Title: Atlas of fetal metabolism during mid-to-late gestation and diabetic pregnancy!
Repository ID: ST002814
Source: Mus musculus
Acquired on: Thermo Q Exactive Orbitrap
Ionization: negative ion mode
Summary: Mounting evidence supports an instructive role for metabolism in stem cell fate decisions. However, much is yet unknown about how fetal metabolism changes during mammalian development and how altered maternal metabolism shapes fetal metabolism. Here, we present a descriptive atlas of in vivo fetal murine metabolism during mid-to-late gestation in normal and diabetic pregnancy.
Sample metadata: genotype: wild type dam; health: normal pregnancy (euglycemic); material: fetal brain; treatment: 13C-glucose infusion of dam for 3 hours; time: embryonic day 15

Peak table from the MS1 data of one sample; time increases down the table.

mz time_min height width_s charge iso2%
206.935 17.84 1.8e4 264 - -
482.823 17.84 1.7e4 62 - -
260.921 17.84 1.7e4 55 - -
300.902 17.84 1.4e4 187 - -
296.880 17.84 1.4e4 131 - -
295.920 17.84 1.3e4 35 - -
156.950 17.84 1.0e4 274 - -
244.904 17.90 8.5e4 41 - -
312.009 17.90 6.7e4 62 - -
328.876 17.90 6.3e4 45 - -
312.899 17.90 6.2e4 48 - -
224.914 17.90 4.9e4 69 - -
300.914 17.90 3.6e4 48 - -
426.852 17.90 2.3e4 38 - -
288.884 17.90 2.2e4 48 - -
417.972 17.90 2.2e4 41 - -
123.944 17.90 2.0e4 24 - -
247.910 17.90 1.8e4 34 - -
181.957 17.90 1.7e4 261 - -
382.862 17.90 1.6e4 35 - -
323.872 17.90 1.3e4 34 - -
355.875 17.90 1.3e4 96 - -
355.998 17.90 1.0e4 65 - -
182.934 17.95 7.8e4 69 - -
394.847 17.95 4.9e4 31 - -
418.863 17.95 4.6e4 28 - -
264.906 17.95 4.5e4 38 - -
377.980 17.95 4.2e4 48 - -
378.870 17.95 2.8e4 37 - -
239.927 17.95 2.7e4 31 - -
448.833 17.95 2.5e4 28 - -
330.878 17.95 2.1e4 31 - -
388.862 17.95 2.1e4 14 - -
286.920 17.95 2.0e4 41 - -
611.952 17.95 1.4e4 14 - -
406.878 17.95 1.3e4 21 - -
454.836 17.95 1.2e4 24 - -
266.927 18.01 1.1e5 55 - -
291.893 18.01 6.1e4 27 - -
332.898 18.01 5.6e4 41 - -
250.918 18.01 5.3e4 24 - -
306.919 18.01 5.2e4 27 - -
352.891 18.01 4.1e4 41 - -
370.870 18.01 3.5e4 27 - -
434.839 18.01 3.4e4 27 - -
338.882 18.01 2.5e4 14 - -
500.809 18.01 2.4e4 17 - -
318.886 18.01 2.2e4 17 - -
258.907 18.01 1.9e4 17 - -
391.864 18.01 1.9e4 14 - -
483.943 18.01 1.7e4 24 - -
357.383 18.01 1.6e4 14 - -
532.816 18.01 1.2e4 17 - -
356.882 18.07 8.8e4 24 - -
372.890 18.07 8.3e4 27 - -
336.886 18.07 7.8e4 20 2 -
303.900 18.07 7.6e4 23 - -
364.870 18.07 6.1e4 23 - -
438.861 18.07 5.7e4 23 - -
389.867 18.07 5.7e4 24 2 -
344.874 18.07 5.6e4 20 - -
450.838 18.07 5.2e4 24 - -
478.853 18.07 4.7e4 27 - -
417.853 18.07 3.9e4 34 - -
283.904 18.07 3.5e4 23 - -
436.841 18.07 2.9e4 27 - -
524.826 18.07 2.4e4 21 - -
313.900 18.07 2.2e4 27 - -
292.908 18.07 2.1e4 27 - -
304.899 18.07 1.7e4 21 - -
589.907 18.07 1.5e4 20 - -
495.830 18.13 6.7e4 20 - -
409.864 18.13 6.6e4 20 2 -
515.826 18.13 6.3e4 23 - -
462.845 18.13 6.1e4 27 - -
311.889 18.13 6.0e4 20 - -
366.882 18.13 5.6e4 30 - -
397.856 18.13 5.3e4 24 - -
333.896 18.13 5.2e4 20 - -
419.863 18.13 4.9e4 24 - -
442.849 18.13 4.6e4 23 - -
452.849 18.13 4.6e4 27 - -
386.878 18.13 4.6e4 23 - -
558.812 18.13 4.4e4 23 - -
373.882 18.13 4.4e4 20 - -
621.789 18.13 3.8e4 13 - -
568.809 18.13 3.5e4 23 - -
503.819 18.13 3.4e4 20 - -
556.800 18.13 3.3e4 20 - -
384.873 18.13 3.0e4 27 - -
376.863 18.13 2.7e4 30 - -
470.833 18.13 2.7e4 34 - -
523.815 18.13 2.7e4 27 - -
346.885 18.13 2.5e4 27 - -
576.797 18.13 2.5e4 23 - -
661.771 18.13 2.1e4 13 - -
496.332 18.13 1.7e4 17 - -
158.080 18.13 1.4e4 487 - -
406.866 18.13 1.1e4 20 - -
505.830 18.18 5.8e4 23 - -
548.812 18.18 5.0e4 23 - -
538.816 18.18 4.8e4 27 - -
399.867 18.18 3.6e4 27 - -
758.746 18.18 3.5e4 23 - -
101.979 18.18 3.4e4 44 - -
472.846 18.18 3.1e4 24 - -
485.834 18.18 3.1e4 27 - -
591.798 18.18 3.1e4 23 - -
182.979 18.18 2.7e4 27 - -
611.794 18.18 2.7e4 20 - -
919.688 18.18 2.5e4 13 - -
183.027 18.18 2.2e4 24 - -
770.739 18.18 1.9e4 17 - -
717.758 18.18 1.8e4 23 - -
629.779 18.18 1.8e4 20 - -
379.871 18.18 1.7e4 13 - -
602.298 18.18 1.6e4 20 - -
94.969 18.18 1.5e4 203 - -
546.820 18.24 1.9e5 30 - -
654.781 18.24 1.3e5 23 1 -
707.762 18.24 7.6e4 23 - -
368.381 18.24 7.5e4 30 2 -
601.798 18.24 7.0e4 27 - -
732.086 18.24 5.6e4 17 - -
613.293 18.24 4.7e4 23 2 -
838.049 18.24 4.1e4 13 - -
719.256 18.24 4.1e4 23 2 -
101.011 18.24 3.5e4 23 - -
739.253 18.24 3.2e4 17 2 -
950.680 18.24 2.9e4 17 - -
817.389 18.24 2.9e4 17 - -
674.767 18.24 2.6e4 27 - -
683.767 18.24 2.6e4 13 - -
114.999 18.24 2.6e4 82 - -
655.283 18.24 2.5e4 17 2 -
142.049 18.24 2.3e4 55 - -
99.004 18.24 2.1e4 17 - -
864.706 18.24 2.1e4 20 - -
825.220 18.24 2.0e4 17 - -
359.889 18.24 1.9e4 23 - -
685.768 18.29 2.1e5 20 1 -
738.750 18.29 1.6e5 20 1 -
484.846 18.29 1.2e5 30 - -
453.846 18.29 9.6e4 27 - -
908.698 18.29 9.3e4 23 - -
526.823 18.29 9.1e4 23 - -
401.366 18.29 8.8e4 30 - -
314.897 18.29 8.7e4 27 - -
802.733 18.29 8.3e4 20 1 -
760.744 18.29 7.2e4 23 - -
754.076 18.29 6.8e4 13 - -
877.700 18.29 6.7e4 20 1 -
897.698 18.29 6.4e4 20 - -
696.769 18.29 6.4e4 20 - -
866.708 18.29 5.8e4 20 - -
813.726 18.29 5.3e4 20 - -
749.755 18.29 4.9e4 20 - -
580.307 18.29 4.1e4 20 2 -
644.779 18.29 4.0e4 17 - -
643.791 18.29 3.6e4 20 - -
609.784 18.29 3.6e4 27 - -
100.976 18.29 3.2e4 37 - -
143.030 18.29 3.2e4 41 - -
855.717 18.29 3.1e4 20 - -
81.989 18.29 3.0e4 34 - -
100.997 18.29 2.9e4 17 - -
772.238 18.29 2.6e4 20 - -
830.723 18.29 2.5e4 17 - -
184.937 18.29 2.4e4 27 - -
91.637 18.29 2.3e4 20 - -
821.711 18.29 2.3e4 23 - -
103.013 18.29 2.1e4 231 - -
237.132 18.29 1.3e4 110 - -
145.981 18.35 2.0e5 24 - -
632.786 18.35 1.7e5 23 1 -
771.737 18.35 1.6e5 20 - -
100.973 18.35 1.4e5 17 - -
200.955 18.35 1.4e5 75 - -
100.995 18.35 1.3e5 31 - -
791.733 18.35 1.1e5 20 - -
268.922 18.35 9.5e4 34 - -
844.715 18.35 9.3e4 20 - -
122.951 18.35 8.8e4 17 - -
182.986 18.35 8.8e4 54 - -
348.385 18.35 8.7e4 27 - -
100.987 18.35 8.3e4 31 - -
378.883 18.35 7.4e4 34 - -
789.397 18.35 6.7e4 13 - -
683.433 18.35 6.4e4 17 - -
160.963 18.35 6.2e4 34 - -
122.970 18.35 6.0e4 24 - -
246.940 18.35 5.5e4 20 - -
686.271 18.35 5.3e4 20 2 -
123.999 18.35 5.3e4 27 - -
165.971 18.35 5.0e4 24 - -
983.665 18.35 4.9e4 17 - -
82.973 18.35 4.9e4 38 - -
100.990 18.35 4.5e4 20 - -
652.784 18.35 4.3e4 30 - -
666.275 18.35 4.3e4 20 2 -
